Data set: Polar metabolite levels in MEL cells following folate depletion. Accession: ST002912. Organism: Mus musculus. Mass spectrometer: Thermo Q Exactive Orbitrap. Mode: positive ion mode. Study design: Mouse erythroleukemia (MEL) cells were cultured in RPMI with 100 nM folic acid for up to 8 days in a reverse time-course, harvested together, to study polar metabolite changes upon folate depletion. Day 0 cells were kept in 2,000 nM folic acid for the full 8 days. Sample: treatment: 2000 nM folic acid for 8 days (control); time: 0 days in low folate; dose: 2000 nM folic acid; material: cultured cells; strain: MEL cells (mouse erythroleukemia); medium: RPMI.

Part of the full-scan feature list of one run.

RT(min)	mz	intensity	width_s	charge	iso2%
9.72	384.114	3.8e5	10	-	-
9.72	546.202	2.3e5	11	-	-
9.72	377.039	1.8e5	15	-	-
9.72	333.076	1.7e5	9	-	-
9.72	506.092	1.5e5	7	1	-
9.72	284.080	1.5e5	10	-	-
9.72	436.088	1.4e5	7	-	-
9.72	519.178	1.2e5	9	-	-
9.76	214.986	4.6e5	34	-	-
9.76	508.110	4.2e5	9	1	-
9.76	507.113	2.5e5	7	-	-
9.76	297.038	2.5e5	12	-	-
9.76	346.037	1.5e5	7	-	-
9.76	420.071	1.5e5	9	-	-
9.76	265.055	1.4e5	7	-	-
9.78	256.012	4.1e5	10	-	-
9.78	529.108	9.3e4	9	-	-
9.78	535.121	7.8e4	18	-	-
9.78	433.204	7.7e4	9	-	-
9.78	382.074	6.1e4	9	-	-
9.79	86.096	7.8e5	7	-	-
9.79	110.057	6.2e5	11	-	-
9.79	538.071	4.6e5	6	-	-
9.79	399.250	3.3e5	7	-	-
9.79	382.087	3.3e5	12	1	-
9.79	523.146	3.0e5	9	-	-
9.79	494.160	2.6e5	8	-	-
9.79	91.743	2.0e5	11	-	-
9.79	369.094	2.0e5	5	-	-
9.79	421.110	1.8e5	9	-	-
9.81	399.130	6.4e5	9	-	-
9.81	362.039	5.2e5	17	-	-
9.81	493.091	1.1e5	11	-	-
9.81	539.653	6.3e4	9	-	-
9.81	346.061	6.0e4	16	-	-
9.83	367.115	4.5e5	9	-	-
9.83	398.052	1.8e5	9	-	-
9.85	276.573	6.8e4	11	-	-
9.87	550.205	7.3e5	9	-	-
9.87	395.160	5.8e5	14	-	-
9.87	131.034	5.5e5	18	-	-
9.87	171.149	4.7e5	545	-	-
9.87	292.141	3.3e5	11	-	-
9.87	516.126	3.0e5	10	1	-
9.87	294.579	2.6e5	11	-	-
9.87	368.104	2.5e5	7	-	-
9.87	545.105	2.4e5	11	-	-
9.87	353.096	2.3e5	7	-	-
9.89	445.071	2.3e5	14	-	-
9.89	405.095	7.8e4	14	-	-
9.91	170.042	8.0e5	11	-	-
9.91	148.120	7.3e5	18	-	-
9.91	85.048	5.0e5	18	-	-
9.91	369.073	4.5e5	11	-	-
9.91	317.082	3.4e5	11	-	-
9.91	480.113	3.0e5	10	-	-
9.91	90.055	2.7e5	16	-	-
9.91	386.112	2.4e5	7	-	-
9.91	279.686	2.2e5	9	-	-
9.91	388.193	2.1e5	9	-	-
9.91	287.564	2.1e5	9	-	-
9.91	379.097	1.9e5	7	-	-
9.91	284.032	1.9e5	17	-	-
9.91	477.645	1.6e5	7	-	-
9.91	290.123	1.5e5	7	-	-
9.93	446.068	7.6e5	15	1	-
9.95	298.039	7.0e5	27	-	-
9.95	265.111	5.7e5	39	1	-
9.95	227.034	5.7e5	9	-	-
9.95	345.105	5.0e5	9	1	-
9.95	297.588	3.9e5	8	-	-
9.95	148.079	3.5e5	9	-	-
9.95	509.092	1.7e5	14	-	-
9.95	393.289	1.6e5	7	-	-
9.95	353.119	1.5e5	9	-	-
9.98	560.078	4.5e5	9	-	-
9.98	263.049	4.3e5	17	-	-
9.98	113.107	4.0e5	71	-	-
9.98	88.076	3.5e5	60	-	-
9.98	351.041	2.9e5	13	-	-
9.98	327.008	2.5e5	546	-	-
9.98	250.093	1.8e5	7	-	-
9.98	286.068	1.7e5	9	-	-
9.98	308.578	1.6e5	7	-	-
9.98	406.114	1.4e5	11	-	-
9.98	390.124	1.4e5	16	-	-
9.98	405.197	1.3e5	14	-	-
9.98	281.062	1.3e5	17	-	-
9.98	313.143	1.1e5	224	-	-
9.98	263.002	1.1e5	24	-	-
9.98	375.040	1.1e5	11	-	-
9.98	396.164	1.0e5	11	-	-
9.98	536.164	9.9e4	16	-	-
9.98	386.192	9.7e4	9	-	-
9.98	331.002	9.7e4	11	-	-
9.98	444.331	9.0e4	7	-	-
9.98	383.039	9.0e4	11	-	-
10.02	336.140	3.9e5	15	1	-
10.02	176.103	2.9e5	9	-	-
10.02	300.645	2.1e5	13	-	-
10.02	280.102	2.1e5	15	-	-
10.02	367.095	1.5e5	6	-	-
10.02	366.024	1.2e5	9	-	-
10.02	364.135	8.7e4	7	-	-
10.02	417.040	7.6e4	11	-	-
10.02	402.060	7.3e4	7	-	-
10.02	390.072	7.0e4	9	-	-
10.02	376.016	6.9e4	14	-	-
10.04	358.122	1.5e5	13	-	-
10.06	88.039	7.6e5	11	-	-
10.06	360.150	5.9e5	14	-	-
10.06	184.087	5.1e5	14	-	-
10.06	199.021	4.0e5	14	-	-
10.06	162.076	2.7e5	39	-	-
10.06	129.018	1.6e5	14	-	-
10.06	285.119	1.3e5	17	-	-
10.06	381.079	1.1e5	14	-	-
10.06	531.136	9.9e4	11	-	-
10.06	252.144	9.7e4	7	-	-
10.06	326.070	9.6e4	19	-	-
10.06	468.016	7.9e4	18	-	-
10.06	434.334	7.1e4	7	-	-
10.06	335.064	6.6e4	5	-	-
10.06	404.069	6.1e4	14	-	-
10.06	374.096	6.0e4	9	-	-
10.08	274.068	3.4e5	13	-	-
10.10	340.027	4.9e5	33	-	-
10.10	346.046	3.4e5	16	1	-
10.10	114.091	2.6e5	39	-	-
10.10	219.097	2.5e5	11	-	-
10.10	365.105	2.5e5	11	1	-
10.10	74.024	2.2e5	14	-	-
10.10	378.150	2.0e5	13	1	-
10.10	72.081	1.9e5	18	-	-
10.10	491.032	1.5e5	13	1	-
10.10	173.021	1.3e5	9	-	-
10.10	348.024	1.3e5	10	-	-
10.10	460.269	8.3e4	30	-	-
10.10	388.181	8.0e4	7	-	-
10.10	272.113	7.8e4	7	-	-
10.10	490.176	7.4e4	20	-	-
10.10	424.363	5.6e4	7	-	-
10.12	262.139	6.7e4	11	-	-
10.14	156.077	7.3e5	55	-	-
10.14	450.018	5.4e5	11	1	-
10.14	271.103	2.5e5	13	-	-
10.14	238.092	1.6e5	11	-	-
10.14	234.077	1.5e5	48	-	-
10.14	297.040	1.4e5	30	-	-
10.14	179.048	1.3e5	25	-	-
10.14	250.051	1.2e5	6	-	-
10.14	291.130	1.2e5	9	-	-
10.14	465.993	1.0e5	9	-	-
10.14	519.179	7.8e4	14	-	-
10.14	438.378	7.7e4	11	-	-
10.14	279.093	7.5e4	7	-	-
10.14	292.643	7.2e4	7	-	-
10.14	473.189	6.6e4	14	-	-
10.14	259.238	6.0e4	9	-	-
10.14	276.166	6.0e4	14	-	-
10.14	506.014	5.7e4	9	-	-
10.14	332.279	5.7e4	7	-	-
10.14	328.124	5.6e4	7	-	-
10.14	281.175	5.6e4	7	-	-
10.17	522.136	3.6e5	11	1	-
10.17	194.117	3.4e5	495	-	-
10.17	361.051	3.3e5	10	-	-
10.17	188.176	3.0e5	127	-	-
10.17	249.063	2.8e5	14	-	-
10.17	245.233	2.2e5	18	-	-
10.17	284.053	2.2e5	15	-	-
10.17	302.063	2.0e5	18	-	-
10.17	199.180	1.9e5	537	-	-
10.17	221.003	1.9e5	21	-	-
10.17	132.102	1.6e5	176	-	-
10.17	124.087	1.4e5	229	-	-
10.17	239.148	1.3e5	302	-	-
10.17	450.005	1.2e5	16	-	-
10.17	256.175	9.8e4	14	-	-
10.17	258.037	9.6e4	11	-	-
10.17	245.060	9.4e4	9	-	-
10.17	269.211	8.8e4	7	-	-
10.17	511.096	8.8e4	7	-	-
10.17	345.140	8.6e4	18	-	-
10.17	158.117	8.3e4	14	-	-
10.17	472.000	7.4e4	11	-	-
10.17	285.206	7.0e4	7	-	-
10.17	409.183	6.4e4	7	-	-
10.17	400.243	5.9e4	32	-	-
10.21	250.092	4.8e5	13	-	-
10.21	192.050	3.1e5	57	-	-
10.21	119.090	3.0e5	537	-	-
10.21	310.113	2.8e5	27	-	-
10.21	249.108	1.2e5	16	-	-
10.21	273.119	1.1e5	9	-	-
10.21	240.142	1.0e5	199	-	-
10.21	120.065	8.6e4	37	-	-
10.21	344.227	6.5e4	11	-	-
10.21	426.047	6.4e4	7	-	-
10.21	358.221	5.7e4	7	-	-
10.21	277.995	5.6e4	9	-	-
10.25	130.159	3.1e5	245	-	-
10.25	428.179	2.4e5	14	1	-
10.25	181.083	1.6e5	16	-	-
10.25	184.157	1.5e5	14	-	-
10.25	172.072	1.1e5	11	-	-
10.25	791.153	1.1e5	14	-	-
10.25	97.028	1.1e5	9	-	-
10.25	228.232	1.0e5	222	-	-
10.25	456.201	7.8e4	14	-	-
10.25	340.268	7.3e4	14	-	-
10.25	311.185	7.1e4	11	-	-
10.25	300.084	6.4e4	7	-	-
10.25	102.091	5.9e4	16	-	-
10.29	296.064	5.3e5	11	-	-
10.29	755.140	2.3e5	11	-	-
10.29	325.043	1.5e5	22	-	-
10.29	70.065	1.1e5	30	-	-
10.29	255.046	9.9e4	10	-	-
10.29	337.041	9.8e4	16	-	-
10.29	608.140	9.6e4	11	-	-
10.29	746.604	8.5e4	14	-	-
10.29	203.184	7.4e4	18	-	-
10.29	252.144	7.4e4	84	-	-
10.29	259.238	7.3e4	9	-	-
10.29	259.164	7.1e4	21	-	-
10.29	358.980	6.6e4	110	-	-
10.29	376.053	6.4e4	14	-	-
10.29	322.017	6.3e4	14	-	-
10.29	275.135	6.1e4	11	-	-
10.29	345.078	6.0e4	7	-	-
10.29	271.226	5.7e4	7	-	-
10.31	332.156	7.0e4	14	-	-
10.33	166.071	7.4e5	16	-	-
10.33	422.036	6.1e5	14	1	-
10.33	405.009	5.8e5	13	1	-
10.33	205.082	3.9e5	16	-	-
10.33	144.066	3.5e5	18	-	-
10.33	174.040	3.5e5	48	-	-
10.33	274.092	2.6e5	13	1	-
10.33	168.065	2.4e5	16	-	-
10.33	652.052	2.3e5	16	-	-
10.33	172.116	2.3e5	256	-	-
10.33	646.038	2.3e5	14	-	-
10.33	158.154	2.0e5	528	-	-
10.33	292.102	1.9e5	11	-	-
10.33	572.067	1.9e5	14	-	-
10.33	760.583	1.8e5	30	-	-
10.33	112.050	1.7e5	16	-	-
10.33	148.054	1.6e5	11	-	-
10.33	187.080	1.5e5	16	-	-
10.33	286.103	1.5e5	39	-	-
10.33	349.073	1.3e5	23	-	-
10.33	209.077	1.3e5	37	-	-
10.33	708.512	1.3e5	27	-	-
10.33	786.599	1.3e5	11	-	-
10.33	247.048	1.2e5	23	-	-
10.33	415.042	1.2e5	55	-	-
10.33	637.136	1.1e5	11	-	-
10.33	126.055	1.1e5	18	-	-
10.33	732.553	9.7e4	14	-	-
10.33	330.263	8.8e4	52	-	-
10.33	148.097	8.3e4	230	-	-
10.33	230.139	8.2e4	208	-	-
10.33	316.284	8.2e4	11	-	-
10.33	288.253	7.1e4	174	-	-
10.33	86.060	6.8e4	18	-	-
10.33	394.352	6.8e4	11	-	-
10.33	313.237	6.8e4	7	-	-
10.33	482.405	6.7e4	9	-	-
10.33	280.162	6.5e4	7	-	-
10.33	444.331	6.4e4	9	-	-
10.33	616.073	6.0e4	9	-	-
10.33	254.175	5.7e4	48	-	-
10.36	239.139	5.0e5	237	-	-
10.36	171.005	5.0e5	14	-	-
10.36	256.094	2.2e5	23	-	-
10.36	192.987	1.3e5	11	-	-
10.36	290.269	7.9e4	30	-	-
10.36	356.243	7.8e4	46	-	-
10.36	341.027	6.4e4	7	-	-
10.36	357.195	6.2e4	7	-	-
10.36	356.279	6.1e4	7	-	-
10.40	191.066	3.2e5	16	-	-
10.40	409.138	1.6e5	26	-	-
10.40	188.032	1.4e5	11	-	-
10.40	173.021	1.2e5	9	-	-
10.40	242.042	8.3e4	9	-	-
10.40	361.135	7.6e4	33	-	-
10.40	120.102	6.1e4	11	-	-
10.44	492.008	3.0e5	13	1	-
10.44	868.136	2.8e5	16	-	-
10.44	282.035	2.5e5	11	-	-
10.44	258.662	1.5e5	29	-	-
10.44	103.956	1.2e5	46	-	-
10.44	407.096	8.5e4	11	-	-
10.44	336.326	6.4e4	11	-	-
10.44	286.212	5.7e4	7	-	-
10.48	276.119	6.2e5	15	1	-
10.48	513.977	9.3e4	11	-	-
10.48	434.573	5.8e4	11	-	-
10.50	493.108	5.9e4	14	-	-
10.52	210.061	2.4e5	30	-	-
10.52	200.164	2.1e5	249	-	-
10.52	475.214	1.0e5	9	-	-
10.52	568.185	9.7e4	14	-	-
10.52	346.047	8.5e4	18	-	-
10.52	347.167	7.9e4	14	-	-
10.52	262.151	7.4e4	13	-	-
10.52	172.097	7.0e4	191	-	-
10.52	100.112	6.5e4	23	-	-
10.52	365.113	6.2e4	11	-	-
10.52	275.171	5.7e4	16	-	-
10.52	582.272	5.6e4	12	-	-
10.52	332.045	5.6e4	16	-	-
10.54	297.084	1.3e5	10	-	-
10.54	263.013	7.4e4	12	-	-
10.55	241.031	8.0e5	14	-	-
10.55	237.108	4.8e5	44	-	-
10.55	137.046	2.3e5	16	-	-
10.55	204.134	2.1e5	14	-	-
10.55	235.092	2.1e5	30	-	-
10.55	231.026	1.7e5	14	-	-
10.55	371.036	1.5e5	10	1	-
10.55	251.034	1.3e5	17	-	-
10.55	234.144	9.5e4	12	-	-
10.55	156.987	8.4e4	18	-	-
10.55	708.255	8.3e4	16	-	-
10.55	228.018	8.0e4	23	-	-
10.55	233.026	6.1e4	18	-	-
10.55	730.236	6.0e4	16	-	-
10.55	238.092	5.8e4	18	-	-
10.59	409.112	3.3e5	17	1	-
10.59	245.038	1.3e5	16	-	-
10.59	236.998	1.1e5	16	-	-
10.59	289.161	1.0e5	13	-	-
10.59	222.097	9.9e4	21	-	-
10.59	271.027	9.8e4	12	-	-
10.59	251.041	9.0e4	12	-	-
10.59	214.032	7.2e4	25	-	-
10.59	451.007	6.4e4	16	-	-
10.59	269.044	6.0e4	7	-	-
10.59	232.094	5.7e4	18	-	-
10.59	447.208	5.7e4	12	-	-
10.59	331.076	5.6e4	18	-	-
10.63	165.088	5.4e5	55	-	-
10.63	232.140	2.8e5	16	-	-
10.63	187.071	2.8e5	14	-	-
10.63	255.008	1.7e5	17	-	-
10.63	253.008	8.2e4	17	-	-
10.63	174.998	7.3e4	18	-	-
10.63	224.018	7.0e4	12	-	-
10.63	235.913	6.8e4	35	-	-
10.63	210.007	6.4e4	14	-	-
10.63	288.071	5.7e4	12	-	-
10.65	288.119	6.5e4	18	-	-
10.67	338.076	5.9e5	12	1	-
10.67	262.103	5.3e5	25	1	-
10.67	314.074	4.1e5	12	1	-
10.67	190.107	3.9e5	206	-	-
10.67	186.062	2.5e5	16	-	-
10.67	273.253	2.5e5	365	-	-
10.67	208.044	2.1e5	14	-	-
10.67	332.075	1.5e5	10	-	-
10.67	431.384	1.4e5	158	-	-
10.67	261.155	1.2e5	12	-	-
10.67	270.064	1.2e5	21	-	-
10.67	461.199	1.0e5	9	1	-
10.67	268.103	9.7e4	21	-	-
10.67	241.154	9.4e4	404	-	-
10.67	442.085	9.1e4	33	-	-
10.67	141.041	9.0e4	18	-	-
10.67	198.112	8.6e4	230	-	-
10.67	232.043	8.4e4	35	-	-
10.67	285.199	8.2e4	46	-	-
10.67	213.016	8.2e4	12	-	-
10.67	248.053	6.9e4	16	-	-
10.67	276.155	6.6e4	10	-	-
10.67	157.080	5.7e4	14	-	-
10.69	504.965	1.1e5	12	-	-
10.71	221.077	4.4e5	16	-	-
10.71	482.996	1.3e5	15	-	-
10.71	97.028	7.1e4	18	-	-
10.71	233.160	7.0e4	16	-	-
10.71	227.175	6.9e4	32	-	-
10.71	216.098	5.6e4	12	-	-
10.73	319.160	5.7e4	10	-	-
10.75	145.049	4.1e5	14	-	-
10.75	386.095	3.7e5	17	1	-
10.75	500.023	2.4e5	14	1	-
10.75	618.073	1.6e5	25	-	-
10.75	127.039	7.6e4	16	-	-
10.75	298.992	6.8e4	14	-	-
10.75	171.185	6.2e4	9	-	-
10.75	484.096	5.9e4	18	-	-
10.77	305.000	7.5e4	16	-	-
10.79	283.019	6.3e5	14	1	-
10.79	278.063	3.1e5	18	-	-
10.79	253.103	1.1e5	31	-	-
10.79	145.986	7.6e4	46	-	-
